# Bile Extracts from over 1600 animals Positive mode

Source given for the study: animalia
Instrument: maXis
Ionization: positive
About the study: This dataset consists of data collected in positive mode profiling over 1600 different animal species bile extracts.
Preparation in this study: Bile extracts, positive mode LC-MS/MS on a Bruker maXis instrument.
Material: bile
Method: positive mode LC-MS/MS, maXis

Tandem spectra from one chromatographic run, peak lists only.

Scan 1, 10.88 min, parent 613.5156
{"peak_list": {"109.0957": 0.02,"163.1082": 0.01,"177.1706": 0.02,"227.1294": 0.02,"243.2044": 0.02,"245.1239": 0.02,"270.9805": 0.01,"283.1728": 0.01,"303.2290": 0.02,"305.2090": 0.04,"305.2445": 0.05,"306.2383": 0.01,"327.1378": 0.01,"327.2260": 0.08,"328.2328": 0.03,"329.2396": 0.18,"330.2451": 0.04,"331.1909": 0.02,"331.2555": 0.23,"332.2675": 0.05,"333.2694": 0.03,"334.2263": 0.01,"337.2296": 0.02,"343.2251": 0.02,"355.2534": 0.05,"610.4799": 0.02,"611.4930": 0.07,"613.5189": 1.00}}

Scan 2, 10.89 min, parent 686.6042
{"peak_list": {"235.1291": 0.05,"309.2825": 0.04,"318.2009": 0.03,"332.2569": 0.05,"347.2592": 0.05,"348.2865": 0.08,"377.2489": 0.03,"378.2802": 0.03,"379.2826": 0.04,"401.2945": 0.14,"402.3315": 0.06,"403.3102": 0.14,"404.2402": 0.04,"405.3143": 0.06,"427.3178": 0.05,"456.3920": 0.04,"490.4853": 0.04,"616.5471": 0.24,"617.5496": 0.09,"618.4698": 0.03,"619.5255": 0.72,"620.5322": 0.21,"621.5233": 0.06,"683.5532": 0.17,"684.5173": 0.10,"684.5635": 0.06,"684.5928": 0.07,"686.6010": 1.00}}

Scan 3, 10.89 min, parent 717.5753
{"peak_list": {"149.1357": 0.06,"277.1826": 0.05,"321.2411": 0.05,"349.1554": 0.04,"349.1875": 0.06,"351.2065": 0.05,"353.2169": 0.11,"369.3549": 0.06,"377.2668": 0.05,"405.3047": 0.07,"406.3214": 0.06,"432.2966": 0.04,"435.2134": 0.09,"435.3094": 0.08,"645.5348": 0.08,"646.5384": 0.21,"647.5350": 0.08,"672.5225": 0.05,"702.5358": 0.05,"702.5709": 0.06,"714.5200": 0.07,"714.5649": 0.05,"714.6047": 0.05,"715.4088": 0.04,"715.5339": 0.10,"715.5724": 0.14,"715.6035": 0.13,"717.5757": 1.00}}

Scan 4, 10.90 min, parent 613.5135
{"peak_list": {"95.0847": 0.02,"175.0351": 0.01,"179.1471": 0.01,"203.0129": 0.01,"244.1229": 0.02,"244.2127": 0.02,"288.2490": 0.01,"291.1485": 0.01,"303.2330": 0.01,"305.2428": 0.03,"306.2412": 0.02,"327.2292": 0.07,"328.1988": 0.01,"328.2429": 0.02,"329.1669": 0.01,"329.2444": 0.18,"330.2454": 0.05,"330.2794": 0.02,"331.2574": 0.26,"332.2599": 0.06,"333.2549": 0.02,"334.2850": 0.01,"355.2585": 0.04,"583.4159": 0.01,"610.4808": 0.02,"610.5287": 0.01,"611.4949": 0.08,"613.5124": 1.00}}

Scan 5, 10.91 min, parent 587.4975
{"peak_list": {"137.0977": 0.02,"161.0777": 0.02,"161.1348": 0.02,"211.1214": 0.02,"221.0893": 0.03,"221.1103": 0.08,"222.1033": 0.01,"282.2786": 0.02,"302.2397": 0.03,"303.2242": 0.02,"303.2785": 0.02,"304.2543": 0.02,"305.2355": 0.03,"315.0881": 0.02,"317.2426": 0.02,"326.3471": 0.02,"329.1995": 0.02,"329.2498": 0.05,"330.2426": 0.02,"331.1870": 0.02,"331.2531": 0.20,"332.2612": 0.06,"333.2313": 0.02,"585.4980": 0.03,"587.5005": 1.00}}

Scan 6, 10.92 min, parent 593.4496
{"peak_list": {"109.1066": 0.03,"147.1219": 0.05,"161.1305": 0.04,"225.0552": 0.04,"225.1082": 1.00,"226.1106": 0.13,"227.1171": 0.02,"264.2340": 0.02,"264.2662": 0.12,"287.2300": 0.03,"308.2850": 0.04,"309.2166": 0.02,"309.2920": 0.02,"310.3129": 0.13,"311.3203": 0.04,"326.3109": 0.03,"590.4944": 0.04,"590.5258": 0.05,"591.3960": 0.03,"591.4749": 0.08,"593.4498": 0.22}}

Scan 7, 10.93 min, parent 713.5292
{"peak_list": {"109.1018": 0.04,"122.0895": 0.02,"149.1334": 0.03,"235.1288": 0.06,"249.1442": 0.03,"327.2218": 0.06,"386.2845": 0.03,"387.3250": 0.03,"403.2437": 0.03,"405.2965": 0.11,"429.3054": 0.03,"429.3396": 0.03,"431.3141": 0.05,"432.3133": 0.02,"435.1520": 0.02,"435.3540": 0.03,"459.3258": 0.03,"645.5420": 1.00,"646.4197": 0.05,"646.5410": 0.47,"647.5564": 0.11,"648.5552": 0.03,"648.6049": 0.04,"709.6043": 0.04,"710.5670": 0.05,"710.7116": 0.03,"711.4431": 0.05,"711.5870": 0.06}}

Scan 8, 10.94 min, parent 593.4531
{"peak_list": {"161.1369": 0.03,"175.1501": 0.02,"225.1085": 1.00,"226.1104": 0.07,"245.2254": 0.02,"264.2679": 0.05,"269.2229": 0.03,"282.2774": 0.03,"308.2907": 0.08,"309.2249": 0.04,"310.3087": 0.26,"311.3065": 0.05,"328.3189": 0.07,"329.3184": 0.02,"369.3480": 0.03,"590.5187": 0.05,"591.4372": 0.03,"591.4797": 0.04,"593.4501": 0.21}}

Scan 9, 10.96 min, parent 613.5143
{"peak_list": {"305.2423": 0.07,"331.2581": 1.00,"332.2619": 0.23,"333.2648": 0.03,"613.5141": 0.23}}

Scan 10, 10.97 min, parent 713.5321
{"peak_list": {"150.0440": 0.04,"178.0826": 0.04,"235.1307": 0.04,"329.2484": 0.06,"330.2343": 0.03,"331.2525": 0.03,"346.1810": 0.03,"347.1976": 0.03,"402.2888": 0.03,"403.3000": 0.04,"405.2724": 0.04,"405.2975": 0.07,"406.3365": 0.03,"410.2936": 0.03,"429.3442": 0.05,"431.3047": 0.04,"433.3177": 0.03,"457.3022": 0.04,"645.5385": 1.00,"646.5487": 0.34,"647.5422": 0.07,"648.4725": 0.03,"648.5207": 0.03,"710.4342": 0.03,"710.5753": 0.13,"711.5461": 0.05,"711.6096": 0.07,"711.7701": 0.05}}

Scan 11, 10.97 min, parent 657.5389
{"peak_list": {"108.0836": 0.05,"112.1147": 0.05,"147.1154": 0.08,"205.1896": 0.05,"225.1132": 0.06,"245.1680": 0.05,"273.2450": 0.08,"279.2282": 0.14,"292.2181": 0.07,"331.2551": 1.00,"332.2640": 0.17,"346.2259": 0.05,"346.2768": 0.07,"347.2593": 0.08,"349.2231": 0.06,"349.2676": 0.10,"369.3500": 0.09,"373.2771": 0.17,"374.2385": 0.08,"375.2872": 0.56,"376.2407": 0.05,"376.2818": 0.11,"401.2726": 0.07,"587.5111": 0.22,"588.4931": 0.19,"655.5688": 0.06,"657.5299": 0.52}}

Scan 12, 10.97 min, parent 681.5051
{"peak_list": {"161.1354": 0.03,"305.2463": 0.06,"327.2178": 0.03,"331.1476": 0.02,"331.2598": 1.00,"332.2610": 0.26,"333.2792": 0.05,"373.2746": 0.02,"401.3192": 0.05,"403.3110": 0.03,"423.3225": 0.02,"613.4460": 0.02,"613.5090": 0.18,"614.5281": 0.11,"615.5230": 0.04,"616.5641": 0.03,"679.5544": 0.03,"679.5887": 0.04}}

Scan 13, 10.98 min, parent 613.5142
{"peak_list": {"305.2438": 0.07,"331.2581": 1.00,"332.2616": 0.22,"333.2663": 0.03,"613.5136": 0.12}}

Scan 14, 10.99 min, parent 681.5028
{"peak_list": {"305.2458": 0.05,"306.2403": 0.02,"331.2589": 1.00,"332.2642": 0.23,"333.2617": 0.05,"403.3241": 0.03,"613.5102": 0.16,"614.5226": 0.07,"615.5039": 0.03,"679.5776": 0.02}}

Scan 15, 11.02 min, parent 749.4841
{"peak_list": {"114.1255": 0.02,"188.0959": 0.02,"213.1459": 0.02,"305.2027": 0.02,"305.2379": 0.08,"306.2075": 0.02,"331.2577": 1.00,"332.2589": 0.26,"333.2697": 0.03,"377.2171": 0.02,"468.2870": 0.02,"613.3453": 0.02,"613.5089": 0.22,"614.4583": 0.03,"614.5192": 0.10,"615.5397": 0.03,"616.5325": 0.03,"709.3773": 0.03,"745.5637": 0.02,"746.5449": 0.02,"746.6621": 0.02,"747.5451": 0.05,"747.6006": 0.06}}

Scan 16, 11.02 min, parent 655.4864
{"peak_list": {"161.0917": 0.04,"179.1814": 0.04,"245.2266": 0.04,"263.2354": 0.05,"279.2326": 0.07,"303.2336": 0.04,"331.1605": 0.05,"331.2563": 1.00,"332.2470": 0.20,"344.2396": 0.04,"346.2728": 0.05,"347.2473": 0.05,"372.2544": 0.05,"373.2757": 0.07,"375.2515": 0.07,"375.2841": 0.22,"388.3309": 0.06,"395.2744": 0.05,"402.2975": 0.06,"587.4510": 0.06,"587.4973": 0.21,"588.5136": 0.04,"652.4686": 0.04,"653.5760": 0.05}}

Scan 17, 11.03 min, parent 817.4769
{"peak_list": {"142.9348": 0.05,"153.1420": 0.05,"158.9634": 1.00,"217.1257": 0.05,"225.1181": 0.06,"226.9002": 0.07,"226.9501": 0.68,"249.1563": 0.06,"279.2157": 0.05,"331.1981": 0.11,"331.2591": 0.27,"332.2686": 0.24,"333.2766": 0.05,"377.2927": 0.06,"432.2934": 0.06,"450.3459": 0.06,"562.4578": 0.05,"599.5219": 0.05,"613.5025": 0.10,"614.5123": 0.09,"814.6546": 0.06,"815.4694": 0.05}}

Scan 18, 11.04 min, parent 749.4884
{"peak_list": {"305.2357": 0.10,"306.2350": 0.03,"331.2592": 1.00,"332.2640": 0.17,"333.2666": 0.06,"443.3055": 0.02,"490.3412": 0.02,"613.5126": 0.19,"614.5205": 0.07,"615.5259": 0.04,"747.5831": 0.07}}

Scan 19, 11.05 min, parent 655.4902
{"peak_list": {"133.1016": 0.04,"243.1839": 0.03,"303.2177": 0.04,"331.2572": 1.00,"332.2256": 0.08,"332.2607": 0.21,"333.2649": 0.05,"373.2661": 0.05,"374.3047": 0.06,"375.2864": 0.15,"376.2909": 0.05,"402.3303": 0.08,"587.5093": 0.14,"588.4941": 0.10}}

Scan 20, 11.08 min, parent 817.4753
{"peak_list": {"153.1386": 0.06,"158.9644": 1.00,"223.1257": 0.06,"226.9087": 0.09,"226.9515": 0.74,"229.1421": 0.09,"294.2599": 0.05,"327.2035": 0.06,"331.2133": 0.11,"331.2517": 0.43,"332.2638": 0.20,"445.2271": 0.05,"532.3547": 0.09,"533.3797": 0.05,"535.3956": 0.06,"613.4586": 0.10,"614.5230": 0.16,"683.3132": 0.05,"686.5098": 0.05,"686.6379": 0.06,"749.6100": 0.09,"750.5748": 0.05,"813.6241": 0.05,"814.5385": 0.05,"815.5630": 0.09,"815.6509": 0.05}}

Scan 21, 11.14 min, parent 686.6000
{"peak_list": {"165.1730": 0.05,"215.1775": 0.08,"305.2422": 0.08,"306.2445": 0.07,"321.1511": 0.08,"331.2150": 0.12,"331.2596": 0.08,"332.2598": 0.28,"333.2644": 0.06,"363.3015": 0.06,"369.3845": 0.05,"374.3116": 0.11,"376.2991": 0.06,"401.3079": 0.08,"402.2469": 0.07,"402.3322": 1.00,"403.3022": 0.15,"403.3413": 0.42,"404.3212": 0.10,"615.5312": 0.07,"618.6074": 0.07,"619.4454": 0.12,"619.5199": 0.29,"620.5253": 0.11,"683.4872": 0.07,"683.5277": 0.06,"684.5645": 0.13,"686.6056": 0.45}}

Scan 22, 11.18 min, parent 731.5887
{"peak_list": {"187.1445": 0.03,"223.1242": 0.04,"225.1145": 0.03,"235.1235": 0.03,"292.2008": 0.03,"353.2026": 0.03,"362.2972": 0.03,"365.2302": 0.03,"369.3477": 0.04,"419.3013": 0.05,"422.3292": 0.03,"426.3422": 0.03,"446.3092": 0.05,"447.3403": 0.06,"448.3462": 0.03,"449.2969": 0.03,"449.3174": 0.03,"452.3255": 0.04,"453.2874": 0.03,"471.3132": 0.04,"579.4548": 0.05,"660.5889": 0.08,"661.5696": 0.11,"663.5198": 0.03,"717.5264": 0.03,"728.5685": 0.03,"729.5969": 0.09,"731.5901": 1.00}}

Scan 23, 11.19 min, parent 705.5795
{"peak_list": {"118.0858": 0.08,"133.0976": 0.12,"147.1164": 0.10,"161.1053": 0.08,"184.0691": 0.85,"185.0682": 0.08,"223.1330": 0.12,"226.9479": 0.08,"306.1994": 0.14,"319.2161": 0.19,"321.2389": 0.18,"322.2369": 0.11,"325.2152": 0.07,"329.2480": 0.13,"332.2530": 0.11,"333.1961": 0.08,"337.2233": 0.08,"353.2459": 0.13,"357.2832": 0.11,"369.3285": 0.09,"370.3626": 0.10,"419.2856": 0.08,"421.3127": 0.16,"449.3220": 0.08,"675.5478": 0.10,"702.6283": 0.08,"703.5719": 0.51,"705.5791": 1.00}}

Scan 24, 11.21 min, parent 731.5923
{"peak_list": {"110.0632": 0.04,"121.1090": 0.02,"166.1231": 0.02,"223.1234": 0.02,"325.2121": 0.04,"365.1804": 0.03,"365.2238": 0.02,"420.3094": 0.03,"421.3025": 0.04,"425.2872": 0.03,"435.3301": 0.04,"445.3444": 0.03,"446.3286": 0.02,"472.3499": 0.03,"473.3514": 0.02,"478.3472": 0.03,"660.5249": 0.03,"660.5962": 0.07,"661.5341": 0.04,"662.6042": 0.03,"717.4786": 0.03,"728.5830": 0.04,"728.6682": 0.02,"728.7234": 0.03,"729.4256": 0.03,"729.5425": 0.10,"729.5934": 0.10,"731.5903": 1.00}}

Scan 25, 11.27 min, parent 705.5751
{"peak_list": {"109.0997": 0.08,"161.1279": 0.06,"163.1437": 0.08,"184.0728": 1.00,"185.0706": 0.08,"193.0853": 0.07,"226.9539": 0.13,"306.2032": 0.07,"319.2186": 0.11,"321.2327": 0.19,"329.2116": 0.07,"333.2888": 0.07,"335.1895": 0.09,"335.2205": 0.09,"337.1970": 0.07,"357.2823": 0.09,"364.9735": 0.07,"369.3549": 0.21,"370.3422": 0.09,"391.2830": 0.08,"421.3049": 0.26,"422.3130": 0.14,"423.3089": 0.11,"633.5385": 0.07,"674.5276": 0.08,"702.5532": 0.18,"703.5726": 0.39,"705.5789": 0.77}}

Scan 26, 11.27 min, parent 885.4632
{"peak_list": {"158.9632": 0.55,"200.9552": 0.05,"226.9526": 1.00,"228.9517": 0.05,"239.1279": 0.05,"243.2060": 0.05,"270.9894": 0.05,"294.9207": 0.07,"294.9443": 0.09,"317.1952": 0.06,"321.2448": 0.05,"329.2455": 0.15,"331.2640": 0.23,"332.2669": 0.05,"451.3113": 0.05,"599.4610": 0.06,"601.4600": 0.10,"601.5086": 0.08,"603.4541": 0.10,"613.4991": 0.12,"629.4725": 0.10,"749.6431": 0.05,"751.5714": 0.05,"881.3966": 0.08,"881.6953": 0.09,"882.6783": 0.11,"883.4031": 0.11,"883.6858": 0.11}}

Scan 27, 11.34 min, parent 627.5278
{"peak_list": {"125.0823": 0.05,"134.9877": 0.04,"252.1900": 0.05,"305.2461": 0.07,"311.2790": 0.05,"331.1763": 0.05,"331.2504": 0.18,"332.2594": 0.05,"341.2433": 0.08,"345.2745": 1.00,"346.2273": 0.10,"346.2834": 0.15,"359.2835": 0.09,"625.5208": 0.08}}

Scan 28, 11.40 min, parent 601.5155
{"peak_list": {"226.9578": 0.04,"317.2428": 0.37,"318.2518": 0.08,"319.2564": 0.02,"331.2595": 1.00,"332.2617": 0.20,"345.2157": 0.02,"345.2751": 0.17,"346.2834": 0.03,"598.4988": 0.02,"598.5395": 0.02,"599.5496": 0.03,"601.5160": 0.17}}

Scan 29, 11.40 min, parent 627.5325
{"peak_list": {"219.0938": 0.04,"226.9539": 0.04,"263.2292": 0.04,"277.2415": 0.04,"305.2484": 0.10,"317.2143": 0.07,"317.2452": 0.18,"318.2508": 0.08,"319.2191": 0.04,"319.2611": 0.05,"329.2461": 0.04,"331.2623": 0.71,"332.2314": 0.04,"332.2669": 0.23,"345.1833": 0.13,"345.2759": 1.00,"346.1855": 0.04,"346.2781": 0.26,"347.2514": 0.06,"347.2884": 0.04,"493.2824": 0.04,"627.5258": 0.29}}

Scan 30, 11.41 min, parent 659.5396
{"peak_list": {"109.1002": 0.04,"110.1080": 0.02,"137.1302": 0.03,"147.0914": 0.03,"147.1147": 0.03,"149.1269": 0.02,"161.1327": 0.07,"175.1435": 0.02,"193.1854": 0.03,"259.2414": 0.02,"288.0948": 0.02,"292.2258": 0.09,"346.2702": 0.02,"369.3071": 0.03,"369.3528": 0.08,"370.3627": 0.03,"375.2916": 0.03,"377.2995": 0.02,"405.2051": 0.03,"405.3120": 0.57,"406.3207": 0.15,"407.3013": 0.03,"593.4871": 0.02,"656.5455": 0.04,"656.5926": 0.03,"657.4981": 0.05,"657.5680": 0.03,"659.5403": 1.00}}

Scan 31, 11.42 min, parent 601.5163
{"peak_list": {"161.1251": 0.04,"218.1508": 0.02,"226.9432": 0.03,"235.1381": 0.03,"265.2119": 0.02,"280.2279": 0.02,"293.2484": 0.05,"303.2293": 0.03,"307.2504": 0.05,"317.1760": 0.03,"317.2448": 0.93,"318.2472": 0.24,"319.2528": 0.03,"331.1348": 0.05,"331.1761": 0.04,"331.2136": 0.17,"331.2602": 1.00,"332.2059": 0.03,"332.2658": 0.28,"333.2682": 0.02,"345.2672": 0.15,"346.2769": 0.03,"598.5461": 0.04,"599.4703": 0.03,"599.5504": 0.05,"601.5135": 0.26}}

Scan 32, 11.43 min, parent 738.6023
{"peak_list": {"195.0985": 0.02,"317.2419": 0.07,"318.2386": 0.02,"331.2551": 0.05,"338.2751": 0.03,"367.2458": 0.26,"368.1967": 0.04,"368.2443": 0.07,"433.3057": 0.04,"433.3285": 0.05,"434.3596": 0.02,"447.3290": 0.03,"447.3575": 0.02,"455.3151": 0.02,"459.3507": 0.02,"601.5113": 0.05,"670.6119": 1.00,"671.6141": 0.44,"672.4363": 0.02,"672.6228": 0.08,"673.5778": 0.02,"674.5015": 0.02,"674.6114": 0.14,"735.5790": 0.24,"736.5928": 0.25,"738.6073": 0.03}}

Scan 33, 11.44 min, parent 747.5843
{"peak_list": {"114.0634": 0.04,"162.0502": 0.05,"181.1673": 0.06,"234.0741": 0.05,"329.2445": 0.09,"331.2547": 0.08,"354.2474": 0.05,"369.3445": 0.09,"379.2388": 0.25,"380.1755": 0.05,"380.2584": 0.07,"381.2667": 0.08,"419.3081": 0.06,"434.3680": 0.08,"435.3418": 0.05,"463.3401": 0.05,"613.5374": 0.09,"675.6163": 0.16,"676.6138": 0.11,"677.5075": 0.05,"677.5773": 0.09,"678.6324": 0.05,"679.5597": 0.06,"709.3758": 0.07,"744.5731": 0.05,"745.5465": 0.10,"745.6050": 0.07,"747.5926": 1.00}}

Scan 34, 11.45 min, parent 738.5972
{"peak_list": {"317.2404": 0.07,"318.2468": 0.02,"332.2498": 0.02,"367.2410": 0.27,"368.2479": 0.10,"433.3268": 0.04,"447.3383": 0.03,"601.5297": 0.02,"670.4783": 0.04,"670.6097": 1.00,"671.4994": 0.03,"671.6107": 0.53,"672.6116": 0.11,"673.5784": 0.02,"674.6101": 0.06,"735.5904": 0.26,"736.5900": 0.20,"738.6062": 0.02}}

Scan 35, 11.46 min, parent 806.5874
{"peak_list": {"158.9624": 0.02,"226.9538": 0.06,"367.1922": 0.02,"367.2473": 0.07,"523.3339": 0.05,"524.3228": 0.03,"670.4514": 0.03,"670.6099": 1.00,"671.4598": 0.02,"671.6135": 0.45,"672.6131": 0.14,"673.6162": 0.03,"674.5069": 0.02,"674.5927": 0.09,"675.5320": 0.02,"675.6091": 0.03,"735.5814": 0.10,"736.5780": 0.07,"737.5939": 0.03,"738.6131": 0.02,"741.6055": 0.02,"802.6522": 0.03}}

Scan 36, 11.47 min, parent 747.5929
{"peak_list": {"102.1066": 0.05,"135.1145": 0.08,"162.1252": 0.06,"215.1825": 0.07,"235.1373": 0.05,"284.3177": 0.05,"319.2293": 0.05,"327.1933": 0.05,"329.2307": 0.09,"331.2614": 0.17,"357.1427": 0.05,"379.2112": 0.06,"379.2408": 0.19,"379.2687": 0.17,"380.2496": 0.11,"413.3242": 0.05,"446.2987": 0.05,"465.3183": 0.06,"466.3397": 0.06,"467.2979": 0.05,"675.6076": 0.07,"676.5967": 0.13,"677.5680": 0.08,"677.6326": 0.11,"681.5771": 0.07,"744.6143": 0.07,"745.5775": 0.30,"747.5895": 1.00}}

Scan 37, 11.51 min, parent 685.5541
{"peak_list": {"95.0843": 0.03,"149.1320": 0.03,"151.1469": 0.03,"227.2073": 0.03,"282.2729": 0.03,"300.2904": 0.03,"318.2542": 0.03,"332.2578": 0.04,"333.2565": 0.03,"369.3508": 0.03,"375.2887": 0.03,"375.3136": 0.03,"400.3046": 0.03,"402.3379": 0.07,"403.3154": 0.26,"404.3230": 0.11,"405.3073": 0.37,"406.3071": 0.14,"407.3137": 0.03,"428.3567": 0.03,"445.1955": 0.03,"615.5121": 0.05,"615.5542": 0.08,"617.5543": 0.03,"682.5891": 0.05,"683.5704": 0.03,"683.6117": 0.03,"685.5457": 1.00}}

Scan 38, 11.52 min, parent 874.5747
{"peak_list": {"158.9642": 0.84,"164.9223": 0.03,"226.8959": 0.08,"226.9509": 1.00,"305.2280": 0.08,"317.2426": 0.05,"327.2045": 0.03,"347.2718": 0.03,"353.2050": 0.06,"367.2490": 0.04,"565.4016": 0.04,"573.4507": 0.03,"585.4724": 0.04,"593.4308": 0.04,"595.4389": 0.04,"601.5015": 0.04,"635.4270": 0.05,"670.6055": 0.25,"671.6092": 0.14,"672.6191": 0.04,"706.5945": 0.03,"735.5845": 0.11,"736.5681": 0.09,"806.4965": 0.04,"807.4263": 0.03,"871.6020": 0.04,"871.6571": 0.05,"872.6724": 0.06}}

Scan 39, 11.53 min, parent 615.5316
{"peak_list": {"121.0997": 0.03,"173.1320": 0.06,"179.1810": 0.03,"199.1346": 0.03,"264.2740": 0.05,"304.2129": 0.07,"305.2397": 0.17,"317.2150": 0.04,"329.2433": 0.35,"330.2563": 0.11,"331.1376": 0.03,"331.2617": 0.41,"332.2610": 0.14,"333.2640": 0.11,"334.2627": 0.06,"612.5349": 0.05,"612.5708": 0.03,"613.3855": 0.06,"613.5204": 0.17,"615.5329": 1.00}}

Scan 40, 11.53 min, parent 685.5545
{"peak_list": {"149.0894": 0.03,"288.2285": 0.03,"317.1778": 0.03,"331.2656": 0.05,"333.2334": 0.04,"350.2516": 0.03,"369.3440": 0.03,"402.3223": 0.05,"403.3176": 0.51,"404.3204": 0.16,"405.1965": 0.06,"405.3112": 0.36,"406.2735": 0.04,"406.3048": 0.09,"406.3298": 0.07,"407.2412": 0.03,"407.3688": 0.03,"426.3993": 0.03,"431.3044": 0.04,"615.4875": 0.09,"617.5320": 0.04,"667.6570": 0.03,"682.5736": 0.05,"683.5905": 0.04,"685.5538": 1.00}}

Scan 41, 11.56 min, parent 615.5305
{"peak_list": {"105.0820": 0.05,"111.0056": 0.04,"139.0732": 0.04,"222.1484": 0.04,"264.2748": 0.06,"305.2533": 0.04,"306.2502": 0.04,"329.2430": 0.29,"330.2567": 0.05,"331.2557": 0.54,"332.2632": 0.10,"333.2303": 0.06,"333.2776": 0.26,"334.2879": 0.05,"596.5475": 0.04,"613.4867": 0.10,"613.5344": 0.13,"615.5338": 1.00}}

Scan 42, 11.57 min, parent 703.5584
{"peak_list": {"184.0363": 0.07,"184.0745": 0.64,"185.0708": 0.20,"215.1846": 0.08,"226.9498": 0.22,"251.1617": 0.09,"317.2000": 0.14,"319.2289": 0.18,"321.2502": 0.08,"322.2405": 0.07,"331.1336": 0.08,"331.1923": 0.14,"333.1868": 0.11,"335.1804": 0.61,"335.2182": 0.89,"336.1833": 0.15,"336.2254": 0.35,"337.2325": 0.76,"338.2506": 0.10,"406.3593": 0.09,"419.2675": 0.10,"419.3264": 0.14,"421.2937": 0.07,"633.5403": 0.07,"634.4288": 0.12,"700.5615": 0.21,"701.5856": 0.25,"703.5512": 1.00}}

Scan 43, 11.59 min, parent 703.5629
{"peak_list": {"147.1144": 0.06,"149.1341": 0.06,"158.9663": 0.07,"162.0383": 0.06,"167.0701": 0.06,"184.0711": 0.59,"226.9359": 0.16,"226.9511": 0.21,"317.1614": 0.08,"317.2001": 0.06,"319.2201": 0.09,"331.1790": 0.14,"333.1985": 0.07,"335.1883": 0.59,"335.2212": 0.94,"336.1362": 0.06,"336.1942": 0.18,"337.2283": 0.61,"338.2293": 0.11,"406.3597": 0.07,"419.3058": 0.11,"448.3700": 0.07,"635.4634": 0.07,"700.4645": 0.06,"700.5341": 0.10,"700.6057": 0.15,"701.5441": 0.22,"703.5613": 1.00}}

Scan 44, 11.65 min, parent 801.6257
{"peak_list": {"137.0460": 0.51,"138.0500": 0.07,"141.1121": 0.07,"147.1180": 0.08,"158.9693": 0.11,"161.1317": 0.08,"184.0739": 0.18,"225.1105": 0.07,"226.9521": 0.09,"367.2401": 0.12,"369.3422": 0.18,"371.3560": 0.06,"375.3090": 0.07,"415.2655": 0.49,"416.2366": 0.07,"433.2778": 1.00,"434.2826": 0.28,"435.2650": 0.07,"436.2750": 0.08,"670.6138": 0.18,"733.5921": 0.10,"735.5738": 0.20,"736.5775": 0.10,"737.5792": 0.07,"798.6519": 0.07,"799.6522": 0.08,"799.7022": 0.07,"801.6239": 0.23}}

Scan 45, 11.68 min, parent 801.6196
{"peak_list": {"121.1064": 0.11,"137.0169": 0.07,"137.0465": 0.36,"147.1177": 0.08,"158.9681": 0.05,"184.0663": 0.05,"226.9519": 0.07,"279.2261": 0.05,"369.3495": 0.15,"415.2005": 0.08,"415.2701": 0.48,"416.2667": 0.07,"417.2632": 0.08,"433.2821": 1.00,"434.1958": 0.05,"434.2805": 0.40,"435.2929": 0.07,"437.2961": 0.06,"670.5695": 0.13,"670.6124": 0.22,"733.5298": 0.06,"733.6019": 0.08,"734.5620": 0.08,"735.5663": 0.14,"736.5928": 0.08,"799.6072": 0.06,"799.6612": 0.13,"801.6115": 0.23}}

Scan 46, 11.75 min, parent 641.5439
{"peak_list": {"140.0748": 0.03,"226.9375": 0.04,"305.2348": 0.07,"311.2909": 0.04,"313.2946": 0.04,"328.2260": 0.04,"329.2357": 0.03,"331.2032": 0.04,"331.2615": 0.11,"358.2968": 0.04,"359.1677": 0.04,"359.2070": 0.05,"359.2879": 1.00,"360.2612": 0.14,"360.2931": 0.41,"361.2549": 0.03,"638.5242": 0.03,"641.5375": 0.25}}

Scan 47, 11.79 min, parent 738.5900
{"peak_list": {"146.9855": 0.05,"158.9743": 0.05,"163.1504": 0.04,"179.0938": 0.04,"189.1696": 0.05,"226.9504": 0.06,"253.1405": 0.05,"317.2439": 0.05,"318.2488": 0.04,"367.1871": 0.07,"367.2421": 0.23,"369.3518": 0.07,"371.1953": 0.05,"485.3493": 0.04,"602.5762": 0.05,"603.5156": 0.05,"670.6055": 1.00,"671.5091": 0.06,"671.6190": 0.38,"672.6023": 0.18,"673.5864": 0.08,"674.5803": 0.07,"674.6141": 0.06,"735.4827": 0.09,"735.5605": 0.21,"736.5515": 0.06,"736.6116": 0.07,"736.6800": 0.04}}

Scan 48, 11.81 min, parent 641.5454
{"peak_list": {"133.1057": 0.03,"166.9927": 0.03,"169.9854": 0.03,"283.2577": 0.08,"305.2266": 0.03,"305.2518": 0.08,"306.2548": 0.03,"307.2453": 0.03,"331.2554": 0.85,"332.1917": 0.03,"332.2691": 0.18,"333.2692": 0.11,"334.2808": 0.03,"359.1185": 0.03,"359.1889": 0.05,"359.2876": 1.00,"360.2122": 0.06,"360.2896": 0.31,"365.2809": 0.03,"437.1971": 0.06,"639.5604": 0.03,"641.5436": 0.29}}

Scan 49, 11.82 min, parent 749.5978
{"peak_list": {"161.1393": 0.02,"270.9791": 0.02,"281.1249": 0.02,"327.2211": 0.03,"331.2574": 0.53,"332.2625": 0.10,"333.2604": 0.03,"359.2862": 0.04,"363.2434": 0.03,"369.3566": 0.03,"379.2440": 0.17,"380.2386": 0.02,"381.2588": 1.00,"382.2044": 0.02,"382.2650": 0.20,"383.2648": 0.03,"467.3319": 0.03,"469.3750": 0.03,"473.3550": 0.03,"615.4817": 0.03,"615.5359": 0.14,"616.5103": 0.04,"679.5029": 0.04,"679.5803": 0.04,"711.3559": 0.02,"746.5793": 0.04,"747.5911": 0.11,"749.6059": 0.97}}

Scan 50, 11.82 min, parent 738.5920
{"peak_list": {"123.1239": 0.05,"232.2133": 0.04,"313.1108": 0.04,"317.2445": 0.05,"356.2264": 0.11,"367.2274": 0.09,"367.2505": 0.13,"368.2396": 0.06,"369.3228": 0.05,"453.2914": 0.04,"459.3089": 0.05,"603.5256": 0.06,"670.4160": 0.06,"670.5286": 0.18,"670.6081": 1.00,"671.4203": 0.04,"671.5278": 0.08,"671.6187": 0.37,"672.5406": 0.09,"672.6247": 0.14,"673.5587": 0.07,"674.6030": 0.11,"719.5331": 0.05,"735.5361": 0.09,"735.5810": 0.14,"736.5268": 0.08,"736.5839": 0.19,"736.6789": 0.05}}

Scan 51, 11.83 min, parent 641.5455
{"peak_list": {"158.9602": 0.03,"284.2616": 0.02,"288.2418": 0.02,"305.2479": 0.05,"311.2927": 0.03,"331.2568": 1.00,"332.2057": 0.03,"332.2592": 0.12,"333.2641": 0.07,"355.2507": 0.02,"359.2872": 0.63,"360.2433": 0.04,"360.2924": 0.17,"361.2870": 0.03,"362.2987": 0.02,"364.3276": 0.03,"385.3028": 0.03,"391.2776": 0.03,"639.3943": 0.03,"639.5833": 0.03,"641.5485": 0.19}}
